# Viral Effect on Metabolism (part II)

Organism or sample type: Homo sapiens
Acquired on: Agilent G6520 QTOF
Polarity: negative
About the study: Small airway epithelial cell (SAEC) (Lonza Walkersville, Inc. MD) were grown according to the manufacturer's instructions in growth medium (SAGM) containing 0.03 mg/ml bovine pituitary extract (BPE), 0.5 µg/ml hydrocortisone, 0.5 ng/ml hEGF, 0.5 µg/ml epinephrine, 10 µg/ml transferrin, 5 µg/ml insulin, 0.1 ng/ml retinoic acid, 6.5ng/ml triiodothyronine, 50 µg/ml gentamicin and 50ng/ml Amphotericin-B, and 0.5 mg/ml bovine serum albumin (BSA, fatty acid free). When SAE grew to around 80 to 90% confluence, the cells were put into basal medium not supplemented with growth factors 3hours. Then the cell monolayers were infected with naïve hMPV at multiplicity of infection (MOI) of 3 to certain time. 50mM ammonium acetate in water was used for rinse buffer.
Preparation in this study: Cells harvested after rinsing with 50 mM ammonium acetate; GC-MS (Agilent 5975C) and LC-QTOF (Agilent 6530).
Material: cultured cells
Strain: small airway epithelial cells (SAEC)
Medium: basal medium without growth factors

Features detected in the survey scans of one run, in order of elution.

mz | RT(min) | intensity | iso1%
265.148 | 5.48 | 2.0e3 | -
173.955 | 5.48 | 1.0e3 | -
174.059 | 5.51 | 1.8e3 | -
824.490 | 5.51 | 1.6e3 | 57
327.017 | 5.51 | 1.1e3 | -
744.517 | 5.55 | 1.4e3 | 45
330.980 | 5.56 | 2.6e3 | -
116.996 | 5.58 | 1.0e3 | -
798.471 | 5.60 | 1.9e3 | -
774.526 | 5.60 | 1.4e3 | -
352.036 | 5.61 | 1.0e3 | -
230.988 | 5.63 | 3.4e3 | -
783.496 | 5.65 | 2.7e3 | -
115.075 | 5.65 | 2.4e3 | -
802.543 | 5.65 | 1.2e3 | -
121.030 | 5.66 | 1.7e3 | -
781.479 | 5.66 | 1.7e3 | -
137.026 | 5.66 | 1.2e3 | -
194.984 | 5.66 | 1.1e3 | -
756.476 | 5.68 | 1.6e3 | 54
248.051 | 5.68 | 1.6e3 | -
344.979 | 5.68 | 1.4e3 | -
180.991 | 5.70 | 2.8e3 | -
192.067 | 5.70 | 1.2e3 | -
718.500 | 5.71 | 2.8e3 | 46
780.478 | 5.71 | 2.4e3 | -
220.064 | 5.71 | 1.4e3 | -
366.053 | 5.73 | 1.3e3 | -
205.053 | 5.76 | 1.8e3 | -
237.089 | 5.76 | 1.1e3 | -
754.461 | 5.80 | 1.2e3 | 77
291.101 | 5.81 | 1.2e3 | -
730.465 | 5.81 | 1.1e3 | -
271.018 | 5.81 | 1.1e3 | -
157.086 | 5.81 | 1.0e3 | -
581.366 | 5.81 | 1.0e3 | -
129.089 | 5.83 | 2.1e3 | -
157.014 | 5.83 | 1.7e3 | -
289.072 | 5.85 | 1.1e3 | -
365.106 | 5.85 | 1.1e3 | -
119.135 | 5.88 | 1.3e3 | -
351.092 | 5.93 | 1.1e3 | -
135.971 | 5.95 | 1.3e3 | -
134.973 | 5.95 | 1.3e3 | -
694.952 | 5.96 | 1.3e3 | -
804.543 | 5.96 | 1.1e3 | -
344.985 | 5.96 | 1.1e3 | -
174.957 | 5.96 | 1.0e3 | -
130.992 | 5.98 | 3.3e3 | -
215.036 | 6.00 | 1.7e3 | -
156.952 | 6.00 | 1.1e3 | -
352.036 | 6.00 | 1.0e3 | -
318.146 | 6.00 | 9.9e2 | -
804.538 | 6.01 | 1.1e3 | 45
188.939 | 6.05 | 1.9e3 | -
269.244 | 6.05 | 1.2e3 | -
116.995 | 6.05 | 1.1e3 | -
812.538 | 6.06 | 1.0e3 | 45
255.027 | 6.08 | 2.0e3 | -
248.052 | 6.08 | 1.4e3 | -
234.046 | 6.08 | 1.2e3 | -
183.007 | 6.08 | 1.1e3 | -
262.072 | 6.11 | 1.3e3 | -
276.049 | 6.11 | 1.3e3 | -
325.023 | 6.15 | 2.3e3 | -
352.856 | 6.15 | 1.1e3 | -
138.019 | 6.15 | 1.0e3 | -
119.136 | 6.16 | 1.4e3 | -
204.913 | 6.18 | 1.9e3 | -
235.000 | 6.18 | 1.0e3 | -
894.944 | 6.20 | 1.7e3 | -
265.032 | 6.21 | 1.1e3 | -
316.061 | 6.21 | 1.1e3 | -
351.095 | 6.23 | 1.2e3 | -
122.968 | 6.25 | 2.8e3 | -
210.915 | 6.25 | 9.9e2 | -
269.043 | 6.26 | 1.8e3 | -
447.274 | 6.28 | 1.0e3 | -
289.071 | 6.30 | 1.4e3 | -
433.291 | 6.31 | 1.4e3 | -
164.035 | 6.33 | 1.7e3 | -
132.936 | 6.38 | 1.4e3 | -
192.069 | 6.38 | 1.1e3 | -
307.014 | 6.38 | 1.0e3 | -
253.020 | 6.40 | 2.5e3 | -
289.067 | 6.40 | 1.5e3 | -
116.998 | 6.40 | 1.1e3 | -
248.052 | 6.41 | 1.6e3 | -
271.014 | 6.41 | 1.1e3 | -
263.042 | 6.43 | 1.9e3 | -
129.088 | 6.43 | 1.7e3 | -
265.028 | 6.45 | 1.7e3 | -
194.987 | 6.45 | 1.5e3 | -
257.046 | 6.46 | 1.6e3 | -
173.957 | 6.46 | 1.5e3 | -
194.939 | 6.48 | 1.6e3 | -
327.015 | 6.48 | 1.5e3 | -
291.100 | 6.48 | 1.2e3 | -
305.031 | 6.48 | 1.0e3 | -
262.072 | 6.50 | 1.4e3 | -
